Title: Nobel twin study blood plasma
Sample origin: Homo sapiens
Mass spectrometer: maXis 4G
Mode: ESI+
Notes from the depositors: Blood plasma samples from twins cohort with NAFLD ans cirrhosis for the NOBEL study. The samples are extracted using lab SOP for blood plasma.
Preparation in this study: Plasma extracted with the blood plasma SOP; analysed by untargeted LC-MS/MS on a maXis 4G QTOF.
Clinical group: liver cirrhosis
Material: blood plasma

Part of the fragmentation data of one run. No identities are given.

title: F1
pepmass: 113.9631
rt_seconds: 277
mass: [86.058,113.964]
int: [10,100]

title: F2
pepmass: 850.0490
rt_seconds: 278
mass: [137.079,165.947,175.989,319.927,320.914,430.162,474.937,541.002,543.963,640.124,646.234,675.981,695.994,808.001,808.999,832.103,843.220,850.056]
int: [4,6,6,5,5,5,6,4,9,5,5,16,7,100,11,4,8,14]

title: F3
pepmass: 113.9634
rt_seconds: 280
mass: [90.946,96.044,104.955,113.964]
int: [6,14,15,100]

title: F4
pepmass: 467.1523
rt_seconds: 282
mass: [111.045,161.058,174.083,175.146,194.882,209.117,229.191,233.115,259.048,286.063,291.118,292.131,315.179,318.037,331.077,340.276,465.273,467.149]
int: [13,8,9,17,8,15,9,12,8,9,100,16,10,10,8,10,22,67]

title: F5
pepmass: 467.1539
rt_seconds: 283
mass: [135.115,149.132,159.997,164.155,184.068,195.054,240.175,243.010,255.214,265.004,273.179,291.119,297.125,319.080,322.252,405.004,465.300,467.148]
int: [15,17,13,13,12,13,13,16,15,14,13,100,15,14,13,13,31,62]

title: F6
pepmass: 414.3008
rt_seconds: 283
mass: [81.072,107.089,126.019,158.081,176.154,185.131,191.143,201.161,202.105,207.213,214.132,226.147,252.154,309.040,321.261,339.267,359.250,414.296]
int: [14,21,15,16,16,13,16,22,14,13,14,17,13,15,16,20,14,100]

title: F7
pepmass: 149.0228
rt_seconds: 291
mass: [87.043,134.040,136.914,149.025]
int: [10,11,3,100]

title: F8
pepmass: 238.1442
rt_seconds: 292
mass: [116.970,123.080,135.105,136.111,137.114,177.139,177.162,178.121,179.123,185.150,185.973,195.137,200.889,221.189,238.146]
int: [5,4,3,8,5,7,6,74,6,5,5,4,6,4,100]

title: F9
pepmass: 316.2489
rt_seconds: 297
mass: [85.029,135.115,155.142,157.109,175.132,214.937,222.985,257.006,257.161,257.183,279.112,285.116,287.869,309.118,314.270,316.251]
int: [59,8,19,5,6,5,5,4,6,5,8,6,6,4,4,100]

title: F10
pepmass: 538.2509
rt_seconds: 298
mass: [193.037,248.027,372.101,448.179,476.212,498.488,500.213,502.169,502.232,503.235,505.223,507.486,508.544,519.515,520.241,521.248,522.244,538.249]
int: [2,5,2,3,2,8,2,3,31,7,2,5,3,3,20,4,2,100]

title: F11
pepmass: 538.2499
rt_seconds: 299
mass: [161.135,181.086,352.998,356.133,360.276,362.944,424.684,474.200,498.485,502.230,503.230,504.199,507.502,516.497,518.540,520.235,521.227,538.253]
int: [4,4,4,4,5,4,5,4,4,26,8,6,11,4,4,21,5,100]

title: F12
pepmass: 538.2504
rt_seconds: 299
mass: [165.093,288.141,323.231,325.091,348.980,453.250,495.246,498.490,502.227,503.262,505.254,507.498,509.997,516.517,519.019,521.239,536.277,538.255]
int: [6,6,7,7,7,6,6,11,40,8,6,23,6,6,6,20,7,100]

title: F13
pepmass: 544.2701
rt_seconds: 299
mass: [125.098,156.954,228.994,229.925,321.924,339.260,345.133,371.224,446.094,451.516,490.293,498.493,507.500,507.996,510.000,511.026,528.027,544.270]
int: [10,12,9,12,11,9,11,9,10,15,12,81,85,17,11,10,11,100]

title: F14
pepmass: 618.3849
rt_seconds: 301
mass: [146.844,212.913,227.937,232.925,274.929,277.146,289.941,309.948,329.957,352.946,391.971,393.973,442.354,455.986,477.998,479.200,497.043,618.382]
int: [27,29,28,31,45,38,33,40,27,39,28,46,39,36,30,34,31,100]

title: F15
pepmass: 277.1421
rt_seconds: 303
mass: [93.069,95.083,97.062,98.977,137.098,151.035,176.986,201.046,201.086,219.059,229.997,238.121,244.953,266.016,277.139]
int: [14,15,18,21,11,7,16,22,10,23,22,8,8,25,100]

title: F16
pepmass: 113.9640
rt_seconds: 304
mass: [86.057,90.942,113.964]
int: [12,16,100]

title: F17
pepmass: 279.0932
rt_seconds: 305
mass: [91.056,111.043,122.973,134.962,149.020,157.098,173.054,201.047,202.046,203.053,205.055,212.934,219.056,233.141,243.138,261.128,261.152,279.095]
int: [5,6,7,6,6,5,4,51,14,7,5,6,11,5,6,7,5,100]

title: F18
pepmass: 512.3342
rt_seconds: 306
mass: [86.096,184.073,185.077,512.331]
int: [7,100,9,56]

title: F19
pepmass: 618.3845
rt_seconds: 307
mass: [103.035,173.130,181.095,199.171,245.933,246.925,247.935,269.932,353.129,393.970,442.350,443.359,455.987,475.995,539.999,558.016,616.246,618.383]
int: [16,20,22,14,20,17,22,16,17,22,51,15,16,27,57,26,15,100]

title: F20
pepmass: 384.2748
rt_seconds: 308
mass: [81.067,85.028,93.063,121.100,133.098,139.039,145.024,163.147,164.149,201.162,215.059,244.189,266.133,279.122,325.200,331.912,343.120,384.277]
int: [4,11,4,8,4,5,5,15,4,4,4,5,4,6,4,6,4,100]

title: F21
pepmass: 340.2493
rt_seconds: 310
mass: [81.070,85.027,95.084,131.974,135.118,137.134,157.042,160.032,183.070,235.042,237.101,258.073,261.844,270.143,274.968,281.172,300.049,340.251]
int: [10,51,9,9,12,17,10,9,10,10,15,9,9,10,9,9,10,100]

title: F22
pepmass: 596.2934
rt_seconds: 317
mass: [210.115,219.019,225.105,239.115,257.130,271.141,282.133,285.121,299.138,300.141,301.150,303.126,320.015,343.182,542.257,560.272,578.283,596.290]
int: [5,5,8,10,9,16,6,7,84,8,8,8,5,6,11,8,10,100]

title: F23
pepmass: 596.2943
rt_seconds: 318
mass: [149.012,197.106,240.124,243.108,255.115,271.142,285.120,299.138,421.242,505.182,507.510,509.147,542.256,543.264,556.218,560.253,578.281,579.279]
int: [11,17,10,13,10,24,16,100,12,12,11,10,14,14,11,11,16,10]

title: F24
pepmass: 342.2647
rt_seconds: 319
mass: [85.027,108.093,110.103,131.082,155.185,165.127,171.119,191.083,224.106,241.109,241.997,251.138,265.084,265.173,295.860,325.251,340.249,342.266]
int: [42,12,12,12,9,9,8,8,9,10,12,10,12,7,9,8,18,100]

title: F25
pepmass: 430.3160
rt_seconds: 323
mass: [97.064,109.099,121.099,177.166,198.848,232.998,236.105,265.881,267.987,275.108,299.976,307.172,319.877,333.179,345.171,349.226,412.279,413.286]
int: [83,66,75,70,77,70,83,68,72,77,70,68,81,62,62,72,100,64]

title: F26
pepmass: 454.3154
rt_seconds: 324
mass: [121.102,125.095,133.095,144.105,147.120,149.091,159.034,222.163,235.142,246.917,280.170,298.935,317.281,319.098,375.152,383.102,411.247,454.318]
int: [10,13,13,21,12,9,10,12,9,10,10,9,10,13,10,16,9,100]

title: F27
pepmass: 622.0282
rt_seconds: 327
mass: [164.956,225.939,227.924,228.910,245.941,246.922,247.937,260.177,269.937,351.958,375.197,393.974,477.980,533.575,540.004,613.543,620.406,622.030]
int: [2,2,2,2,2,2,2,2,2,3,2,3,2,2,10,2,4,100]

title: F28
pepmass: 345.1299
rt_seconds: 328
mass: [80.947,81.068,100.078,128.983,158.013,197.078,197.151,207.935,208.994,219.209,231.024,235.167,240.235,302.861,325.267,343.114,343.267,345.134]
int: [6,8,12,6,7,7,6,7,7,6,6,6,6,6,5,6,26,100]

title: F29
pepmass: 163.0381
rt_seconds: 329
mass: [83.048,84.959,88.953,96.996,99.042,102.046,104.006,107.089,130.941,133.011,133.028,135.046,138.973,139.052,144.003,144.974,163.040]
int: [7,6,4,7,7,8,8,8,5,6,12,14,3,8,5,5,100]

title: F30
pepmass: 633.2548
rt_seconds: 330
mass: [148.078,225.102,227.119,240.123,254.111,271.105,271.145,281.129,283.143,284.116,286.135,287.137,299.136,300.143,427.149,429.168,546.115,633.258]
int: [13,20,9,9,9,10,13,10,11,11,12,11,76,22,28,10,15,100]

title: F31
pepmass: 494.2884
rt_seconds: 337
mass: [97.096,142.002,143.094,153.087,220.980,236.112,278.110,317.279,423.013,429.782,433.164,436.802,441.127,450.207,454.285,458.037,474.261,494.284]
int: [16,17,20,14,13,13,18,14,13,13,15,15,18,14,13,15,35,100]

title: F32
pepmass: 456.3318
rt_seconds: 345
mass: [83.089,85.024,99.043,121.100,135.115,143.087,147.114,277.218,289.010,295.199,318.156,319.887,334.090,346.219,380.310,411.191,418.167,456.335]
int: [25,13,16,31,15,22,20,19,15,15,12,18,12,14,13,13,14,100]

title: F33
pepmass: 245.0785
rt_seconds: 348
mass: [84.959,97.989,124.091,127.040,128.983,149.131,154.937,163.103,165.003,169.108,203.907,204.888,205.138,208.183,230.138,230.178,237.128,245.082]
int: [12,12,19,10,14,10,14,10,11,13,7,20,12,12,15,16,12,100]

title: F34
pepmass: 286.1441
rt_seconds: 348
mass: [113.982,115.057,116.969,135.044,138.069,143.044,152.058,171.047,173.061,177.171,183.066,189.073,201.056,203.064,225.188,241.922,251.164,286.142]
int: [9,7,7,22,7,7,6,22,7,6,6,7,48,7,7,6,6,100]

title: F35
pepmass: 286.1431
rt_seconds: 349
mass: [86.095,127.078,135.046,142.945,159.076,161.084,163.091,173.105,184.974,201.055,202.060,203.178,212.164,245.082,251.070,268.273,286.146]
int: [7,10,28,11,4,9,7,10,9,50,9,11,10,6,7,10,100]

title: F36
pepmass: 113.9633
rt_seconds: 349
mass: [90.948,113.963]
int: [16,100]

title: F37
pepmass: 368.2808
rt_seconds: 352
mass: [85.026,109.989,113.057,119.084,135.116,147.120,165.054,168.993,181.124,252.069,269.143,281.890,299.134,317.005,328.789,366.233,366.265,368.285]
int: [13,7,8,8,8,7,8,8,10,8,7,9,14,9,7,8,13,100]

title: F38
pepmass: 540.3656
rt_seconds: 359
mass: [104.107,125.000,144.083,184.075,185.078,258.112,339.294,344.671,442.004,451.512,459.328,482.196,498.496,499.001,507.513,522.342,537.301,540.361]
int: [25,8,5,70,8,6,5,5,5,5,5,5,34,5,7,7,5,100]

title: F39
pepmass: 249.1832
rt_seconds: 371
mass: [107.087,124.082,125.002,131.046,135.002,142.047,184.939,186.990,187.024,206.997,210.854,211.051,239.006,245.096,249.181]
int: [21,12,12,10,10,15,14,19,12,15,14,13,17,14,100]

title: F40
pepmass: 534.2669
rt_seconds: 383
mass: [122.028,150.005,153.997,177.031,278.254,307.130,307.244,370.948,397.112,459.239,460.233,461.233,473.283,480.177,503.094,512.027,531.256,534.270]
int: [16,16,28,16,23,19,41,17,17,59,22,18,19,17,16,16,19,100]

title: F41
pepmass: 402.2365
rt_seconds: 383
mass: [120.964,139.954,149.037,170.070,207.042,225.977,226.957,255.016,267.993,276.976,299.085,304.259,305.040,305.272,344.082,361.052,366.153,402.233]
int: [48,26,18,21,20,19,25,17,18,18,21,74,19,18,22,22,21,100]

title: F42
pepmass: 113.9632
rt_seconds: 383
mass: [113.021,113.060,113.964,114.029,114.066]
int: [4,11,100,13,11]

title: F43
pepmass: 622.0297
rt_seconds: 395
mass: [157.033,164.962,204.977,228.913,246.911,247.931,254.920,327.963,333.954,393.950,448.853,455.988,456.069,475.989,477.988,540.002,558.019,622.029]
int: [3,3,4,5,4,5,4,4,4,4,3,4,4,5,4,11,8,100]

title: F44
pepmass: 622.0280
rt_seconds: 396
mass: [125.992,136.925,204.973,225.930,226.914,229.922,241.945,248.912,250.908,269.935,274.932,332.258,333.949,393.975,455.989,540.006,558.015,622.029]
int: [3,2,2,6,3,3,3,4,6,3,7,2,3,3,3,12,6,100]

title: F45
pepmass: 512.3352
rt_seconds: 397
mass: [86.100,104.107,124.999,184.073,196.956,200.857,258.111,311.261,315.161,329.278,359.056,457.237,494.315,512.338]
int: [3,38,18,59,3,2,6,3,2,3,3,3,3,100]

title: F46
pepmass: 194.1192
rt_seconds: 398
mass: [98.987,99.988,115.007,129.048,135.044,144.077,151.977,176.081,178.046,180.908,191.059]
int: [35,35,25,40,100,52,26,27,37,32,11]

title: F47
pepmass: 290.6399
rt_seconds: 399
mass: [79.054,104.108,112.992,118.920,125.001,162.945,175.035,184.069,189.079,195.057,201.100,226.011,240.086,265.139,269.127,270.133,276.049,282.063]
int: [48,100,35,43,39,100,31,47,37,40,49,31,36,35,34,43,28,31]

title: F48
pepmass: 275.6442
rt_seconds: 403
mass: [83.084,86.095,95.088,123.118,124.999,133.067,145.053,149.132,180.947,190.926,206.929,210.858,213.978,214.072,240.102,243.925,256.264,257.998]
int: [41,58,40,41,59,33,31,42,33,34,39,51,42,43,100,37,37,40]

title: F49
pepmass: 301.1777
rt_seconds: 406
mass: [113.963,123.041,136.113,146.067,167.021,168.863,187.116,240.030,247.199,255.164,258.184,259.121,261.083,269.137,274.894,279.095,283.213,301.178]
int: [10,9,14,12,10,12,15,11,27,20,14,10,11,10,15,9,11,100]

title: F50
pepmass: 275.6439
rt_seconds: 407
mass: [106.089,119.085,132.100,148.117,154.940,157.101,170.920,176.049,203.108,221.120,230.092,230.872,235.015,239.046,257.272,259.181,272.025,274.140]
int: [100,80,86,65,67,67,96,69,55,76,63,71,61,88,94,98,65,61]

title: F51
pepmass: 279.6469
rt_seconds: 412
mass: [86.097,95.087,110.975,112.017,112.989,125.001,136.930,161.047,166.063,170.076,180.954,181.028,184.073,228.982,240.099,241.109,242.098,263.237]
int: [21,10,12,9,10,20,9,7,7,9,8,10,63,14,100,10,8,8]

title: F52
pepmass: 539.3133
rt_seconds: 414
mass: [86.095,104.107,109.100,123.116,131.992,137.131,146.982,164.993,184.070,212.057,240.100,337.272,338.278,483.248,484.252,507.501,536.280,539.315]
int: [24,13,4,6,6,6,100,5,10,8,25,62,19,46,5,8,4,56]

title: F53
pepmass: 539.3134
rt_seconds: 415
mass: [86.096,95.087,104.108,125.002,146.982,153.998,177.997,184.073,240.098,308.260,309.258,337.275,338.286,461.248,483.252,536.282,537.278,539.311]
int: [19,8,22,11,100,18,27,94,12,41,12,62,12,24,56,36,16,14]

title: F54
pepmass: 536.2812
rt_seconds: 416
mass: [136.970,153.997,171.125,177.034,177.998,179.994,195.025,205.995,211.026,222.231,223.021,256.267,298.049,308.256,309.260,461.255,462.250,536.286]
int: [10,19,11,11,58,12,20,12,11,13,21,11,17,65,16,55,36,100]

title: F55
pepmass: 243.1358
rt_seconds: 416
mass: [133.074,157.023,159.975,175.023,179.001,179.180,192.001,197.018,197.046,197.130,200.928,204.915,209.153,215.020,217.091,225.130,235.088,243.136]
int: [4,3,4,4,4,4,5,5,3,5,3,3,3,4,4,5,4,100]

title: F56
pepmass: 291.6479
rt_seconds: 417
mass: [79.055,86.097,104.106,124.999,131.005,131.059,133.034,161.099,166.061,167.041,184.074,217.162,219.128,233.152,235.134,240.098,249.184,255.128]
int: [11,20,28,30,13,12,11,24,12,12,49,12,10,23,16,94,100,24]

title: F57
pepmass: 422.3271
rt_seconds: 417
mass: [85.029,135.114,184.080,206.927,219.177,222.096,250.250,283.139,292.158,304.143,335.202,339.225,355.128,360.750,367.202,420.314,420.817,422.323]
int: [11,10,13,13,10,13,14,10,11,11,10,11,12,11,11,17,16,100]

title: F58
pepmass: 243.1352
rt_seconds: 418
mass: [98.033,113.962,115.075,157.028,159.963,161.992,167.124,183.152,189.016,199.082,199.966,203.103,231.084,243.137]
int: [7,7,5,8,5,6,7,10,9,4,10,10,7,100]

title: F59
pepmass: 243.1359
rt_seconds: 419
mass: [75.026,98.988,147.985,157.018,163.976,168.973,170.969,176.982,183.171,185.011,213.078,220.027,227.077,243.136]
int: [7,10,10,9,7,6,16,6,10,10,9,4,7,100]

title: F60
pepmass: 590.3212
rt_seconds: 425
mass: [86.095,104.108,146.982,147.114,176.996,184.079,337.077,461.081,487.217,488.223,502.259,531.240,532.255,578.294,587.155,587.812,588.287,590.326]
int: [12,43,7,5,6,5,5,5,12,5,5,37,16,6,5,16,5,100]

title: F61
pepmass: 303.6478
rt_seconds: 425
mass: [81.070,98.977,104.110,149.097,162.943,166.049,184.071,192.957,207.143,210.971,213.124,232.102,240.094,244.032,259.069,266.891,277.125,294.082]
int: [29,37,21,26,83,19,100,18,43,19,18,22,32,35,25,21,44,27]

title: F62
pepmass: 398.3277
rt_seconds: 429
mass: [85.027,86.031,115.077,141.092,144.101,162.948,264.263,288.162,304.201,314.210,332.141,336.700,339.250,345.995,356.202,379.316,384.475,398.330]
int: [24,8,7,5,6,6,5,6,7,6,6,6,12,5,6,8,8,100]

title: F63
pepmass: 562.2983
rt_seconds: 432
mass: [131.994,153.996,177.035,177.999,223.019,334.277,335.270,346.054,351.202,369.198,400.192,469.708,487.274,488.269,493.104,523.336,528.004,562.296]
int: [22,27,15,59,27,59,16,14,18,14,17,16,27,15,15,15,14,100]

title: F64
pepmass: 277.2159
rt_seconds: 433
mass: [93.067,121.101,122.107,135.121,136.937,146.943,147.046,200.853,213.114,218.112,234.881,240.094,241.948,259.211,260.023,262.153,263.143,277.218]
int: [19,27,12,25,16,13,16,13,17,12,11,12,18,27,11,14,12,100]

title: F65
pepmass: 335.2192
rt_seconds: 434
mass: [130.075,189.162,196.028,231.093,234.941,235.170,246.115,255.128,261.005,266.206,271.100,271.196,273.130,277.070,277.143,277.726,278.216,335.221]
int: [6,11,8,8,8,6,7,7,7,6,8,6,6,7,9,6,10,100]

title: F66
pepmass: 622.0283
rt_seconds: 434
mass: [120.994,229.923,268.993,269.938,274.926,280.830,291.941,332.931,353.959,393.965,455.982,477.994,540.008,558.009,568.352,620.298,620.369,622.028]
int: [3,3,4,4,3,3,3,3,4,7,4,3,17,4,3,4,3,100]

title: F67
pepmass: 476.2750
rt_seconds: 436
mass: [82.941,104.108,105.037,117.067,217.013,233.920,254.100,313.270,347.207,370.200,399.971,415.219,433.174,433.234,434.238,447.274,459.752,476.281]
int: [13,8,9,10,11,9,9,19,10,10,10,11,9,56,17,11,8,100]

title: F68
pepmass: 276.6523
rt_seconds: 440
mass: [84.089,85.026,85.087,104.109,110.907,112.991,125.001,131.001,149.035,160.035,162.949,184.076,199.078,206.960,228.968,240.096,268.148,274.036]
int: [16,21,16,100,17,32,17,38,18,19,27,54,17,23,21,33,25,24]

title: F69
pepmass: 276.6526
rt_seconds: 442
mass: [80.945,95.049,137.124,153.093,159.116,184.070,193.023,194.911,202.916,204.111,221.113,223.170,237.108]
int: [45,27,44,36,46,100,37,41,29,30,43,43,59]

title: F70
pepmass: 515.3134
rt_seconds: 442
mass: [86.098,104.107,105.111,146.981,162.948,184.073,313.273,314.278,459.247,460.252,478.338,515.315]
int: [13,73,8,15,5,9,21,5,100,23,4,45]

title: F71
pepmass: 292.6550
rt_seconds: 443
mass: [86.098,98.063,104.107,105.100,112.989,118.918,124.998,130.023,181.028,184.075,192.866,210.969,224.112,235.127,240.096,249.188,255.997,271.125]
int: [52,35,62,35,33,33,56,50,78,89,36,80,63,37,100,35,33,41]

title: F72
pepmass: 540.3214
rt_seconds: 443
mass: [104.106,124.999,140.068,146.984,184.072,339.293,364.291,373.268,450.212,485.259,490.919,498.499,499.224,507.504,508.003,511.284,518.998,540.326]
int: [57,43,22,71,91,38,18,15,15,15,17,55,15,34,18,19,19,100]

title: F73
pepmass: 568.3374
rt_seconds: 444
mass: [86.093,104.108,124.997,140.067,146.980,177.111,184.072,185.077,190.851,506.199,509.270,510.261,511.265,520.589,525.043,529.308,538.500,568.336]
int: [8,75,13,6,22,7,42,8,6,8,33,18,8,9,6,6,8,100]

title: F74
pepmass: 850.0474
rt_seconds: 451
mass: [91.060,104.110,130.063,157.059,185.058,188.066,246.928,267.933,311.678,319.933,432.936,451.961,649.099,675.968,690.143,808.003,809.011,850.049]
int: [7,14,7,7,13,7,11,7,7,8,9,8,7,9,6,100,12,10]
